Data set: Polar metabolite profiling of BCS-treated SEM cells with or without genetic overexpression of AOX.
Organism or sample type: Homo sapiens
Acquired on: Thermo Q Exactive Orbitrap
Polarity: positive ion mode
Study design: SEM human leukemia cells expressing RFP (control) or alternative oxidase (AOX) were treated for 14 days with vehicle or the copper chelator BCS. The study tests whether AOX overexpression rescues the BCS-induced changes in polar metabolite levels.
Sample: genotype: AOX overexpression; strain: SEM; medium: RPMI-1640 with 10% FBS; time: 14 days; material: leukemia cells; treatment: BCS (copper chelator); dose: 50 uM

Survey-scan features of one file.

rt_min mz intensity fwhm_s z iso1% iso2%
5.48 90.219 3.3e4 29 - - -
5.51 235.169 8.4e4 9 - - -
5.51 123.117 5.1e4 61 - - -
5.53 398.974 2.7e5 9 - - -
5.53 198.087 2.0e5 10 - - -
5.53 171.076 1.1e5 7 - - -
5.53 320.044 6.0e4 64 - - -
5.56 309.125 4.4e5 9 1 18 -
5.56 350.001 2.9e5 86 - - -
5.56 403.003 2.5e5 9 - - -
5.56 394.014 1.7e5 10 - - -
5.56 160.042 1.6e5 7 - - -
5.56 345.085 1.3e5 7 - - -
5.56 581.007 8.1e4 53 - - -
5.56 302.988 7.9e4 25 - - -
5.56 227.138 6.2e4 56 - - -
5.56 217.118 4.6e4 6 - - -
5.56 384.000 4.5e4 15 - - -
5.56 216.122 4.3e4 16 - - -
5.58 153.042 3.1e5 69 - - -
5.58 348.993 2.7e5 28 - - -
5.58 535.090 2.7e5 15 - - -
5.58 141.066 2.0e5 13 - - -
5.58 353.004 1.7e5 26 - - -
5.58 144.102 1.5e5 22 - - -
5.58 346.977 1.4e5 53 - - -
5.58 188.091 8.8e4 15 - - -
5.58 332.998 7.5e4 82 - - -
5.58 337.009 6.5e4 34 - - -
5.58 146.081 6.5e4 16 - - -
5.58 294.154 6.0e4 9 - - -
5.58 415.095 4.2e4 6 - - -
5.58 251.200 3.6e4 9 - - -
5.61 631.798 4.2e5 10 - - -
5.61 150.000 1.8e5 15 - - -
5.61 672.826 1.7e5 10 - - -
5.61 293.040 1.7e5 27 - - -
5.61 363.026 1.0e5 9 - - -
5.61 122.006 8.0e4 69 - - -
5.61 201.052 7.0e4 39 - - -
5.61 173.128 6.7e4 19 - - -
5.61 338.017 5.8e4 115 - - -
5.61 126.091 4.1e4 12 - - -
5.61 187.096 4.0e4 18 - - -
5.63 760.575 2.4e5 36 - - -
5.63 788.608 2.2e5 31 1 71 -
5.63 301.047 1.6e5 15 - - -
5.63 745.867 1.6e5 13 - - -
5.63 732.998 1.5e5 38 - - -
5.63 91.107 1.5e5 13 - - -
5.63 786.592 1.2e5 13 1 45 -
5.63 752.879 7.6e4 13 - - -
5.63 123.013 6.9e4 30 - - -
5.63 151.008 6.4e4 56 - - -
5.63 421.958 6.4e4 24 - - -
5.63 162.112 6.2e4 22 - - -
5.63 132.141 5.7e4 13 - - -
5.63 648.457 5.6e4 25 - - -
5.63 96.044 5.5e4 168 - - -
5.63 159.112 5.3e4 13 - - -
5.63 124.021 4.7e4 26 - - -
5.63 145.985 4.6e4 35 - - -
5.63 191.027 4.4e4 13 - - -
5.63 271.038 4.1e4 9 - - -
5.63 199.096 3.6e4 10 - - -
5.63 170.081 3.4e4 9 - - -
5.65 215.055 2.8e5 24 - - -
5.65 132.096 2.2e5 15 - - -
5.65 289.136 1.6e5 15 - - -
5.65 132.106 1.4e5 15 - - -
5.65 192.065 1.1e5 15 - - -
5.65 90.547 8.2e4 31 - - -
5.65 326.252 6.3e4 88 - - -
5.65 103.955 6.0e4 79 - - -
5.65 180.145 5.6e4 15 - - -
5.65 132.110 5.5e4 6 - - -
5.65 703.567 5.4e4 25 - - -
5.65 114.055 4.7e4 27 - - -
5.65 283.078 4.4e4 13 - - -
5.65 394.350 3.7e4 13 - - -
5.65 185.153 3.4e4 16 - - -
5.65 152.016 3.4e4 19 - - -
5.68 134.106 1.5e5 16 - - -
5.68 680.472 1.2e5 60 1 45 -
5.68 132.095 7.5e4 16 - - -
5.68 830.898 6.0e4 73 - - -
5.68 611.178 5.9e4 40 - - -
5.68 203.062 5.8e4 61 - - -
5.68 76.075 5.5e4 13 - - -
5.68 267.195 5.3e4 75 - - -
5.68 297.241 5.0e4 39 - - -
5.68 344.226 4.8e4 22 - - -
5.68 94.065 4.8e4 27 - - -
5.68 252.188 4.8e4 15 - - -
5.68 448.231 4.7e4 13 - - -
5.68 165.091 4.2e4 16 - - -
5.68 152.107 4.2e4 24 - - -
5.68 216.195 4.1e4 18 - - -
5.68 197.044 4.0e4 18 - - -
5.68 247.226 3.7e4 25 - - -
5.68 283.174 3.7e4 13 - - -
5.68 175.015 3.6e4 9 - - -
5.68 396.995 3.6e4 16 - - -
5.70 216.097 1.5e5 15 - - -
5.70 460.202 1.2e5 70 - - -
5.70 285.093 1.1e5 56 - - -
5.70 761.578 8.8e4 31 - - -
5.70 762.589 7.5e4 34 - - -
5.70 377.164 7.1e4 70 - - -
5.70 147.091 7.0e4 41 - - -
5.70 383.215 6.8e4 27 - - -
5.70 344.205 5.7e4 70 - - -
5.70 276.195 5.5e4 73 - - -
5.70 365.205 5.4e4 30 - - -
5.70 87.104 5.2e4 18 - - -
5.70 164.091 5.1e4 28 - - -
5.70 813.676 5.0e4 16 - - -
5.70 128.107 5.0e4 30 - - -
5.70 759.212 4.7e4 24 - - -
5.70 132.061 4.6e4 10 - - -
5.70 179.127 4.6e4 47 - - -
5.70 87.044 4.5e4 50 - - -
5.70 746.563 4.5e4 16 - - -
5.70 544.032 4.2e4 12 - - -
5.70 125.096 4.1e4 29 - - -
5.70 482.403 3.9e4 33 - - -
5.73 122.096 4.2e5 28 1 12 -
5.73 420.954 3.9e5 24 - - -
5.73 209.092 3.3e5 15 1 11 -
5.73 146.980 3.0e5 99 - - -
5.73 241.059 2.4e5 66 - - -
5.73 404.980 1.5e5 24 - - -
5.73 200.164 1.0e5 56 - - -
5.73 198.148 1.0e5 36 - - -
5.73 140.125 9.4e4 16 - - -
5.73 270.102 7.8e4 51 - - -
5.73 496.937 7.7e4 16 - - -
5.73 400.241 7.0e4 34 - - -
5.73 515.411 5.6e4 61 - - -
5.73 253.154 5.4e4 39 - - -
5.73 227.102 4.2e4 19 - - -
5.73 177.112 3.7e4 28 - - -
5.73 506.255 3.5e4 15 - - -
5.75 244.190 3.8e5 72 - - -
5.75 532.438 1.3e5 62 1 43 -
5.75 243.054 1.1e5 28 - - -
5.75 124.039 9.7e4 125 - - -
5.75 128.058 9.3e4 15 - - -
5.75 79.021 7.2e4 170 - - -
5.75 402.964 6.9e4 15 - - -
5.75 164.143 5.4e4 44 - - -
5.75 293.174 5.2e4 28 - - -
5.75 175.148 5.1e4 60 - - -
5.75 219.174 4.6e4 7 - - -
5.75 126.053 4.5e4 9 - - -
5.75 294.205 4.1e4 18 - - -
5.75 242.175 4.0e4 15 - - -
5.75 227.211 3.9e4 15 - - -
5.78 250.987 2.8e5 63 - - -
5.78 836.905 2.5e5 27 1 40 26
5.78 219.056 6.8e4 47 - - -
5.78 270.315 5.0e4 25 - - -
5.78 734.000 4.8e4 24 - - -
5.78 311.184 4.5e4 61 - - -
5.78 448.348 4.3e4 16 - - -
5.78 292.072 3.5e4 15 - - -
5.80 266.088 1.7e5 19 - - -
5.80 631.046 9.1e4 33 - - -
5.80 142.086 7.2e4 159 - - -
5.80 852.878 6.9e4 30 - - -
5.80 138.091 6.5e4 214 - - -
5.80 204.086 5.6e4 16 - - -
5.80 186.112 5.6e4 38 - - -
5.80 184.112 5.5e4 36 - - -
5.80 123.040 5.4e4 45 - - -
5.80 461.205 4.8e4 18 - - -
5.80 227.127 4.6e4 21 - - -
5.80 164.066 4.6e4 46 - - -
5.80 330.007 4.2e4 19 - - -
5.80 441.002 4.2e4 15 - - -
5.80 310.221 4.0e4 12 - - -
5.80 294.115 3.6e4 7 - - -
5.80 256.226 3.4e4 12 - - -
5.83 388.985 1.2e5 25 - - -
5.83 391.001 7.0e4 37 - - -
5.83 139.049 6.0e4 62 - - -
5.83 158.081 5.4e4 30 - - -
5.83 264.079 4.9e4 22 - - -
5.83 272.185 4.8e4 78 - - -
5.83 450.932 4.5e4 9 - - -
5.83 129.066 3.7e4 13 - - -
5.85 172.133 1.5e5 84 - - -
5.85 284.098 1.5e5 21 - - -
5.85 245.065 1.4e5 24 - - -
5.85 212.164 8.8e4 50 - - -
5.85 240.142 8.8e4 73 - - -
5.85 207.061 7.9e4 16 - - -
5.85 118.121 7.5e4 38 - - -
5.85 502.242 5.3e4 39 - - -
5.85 85.028 4.4e4 10 - - -
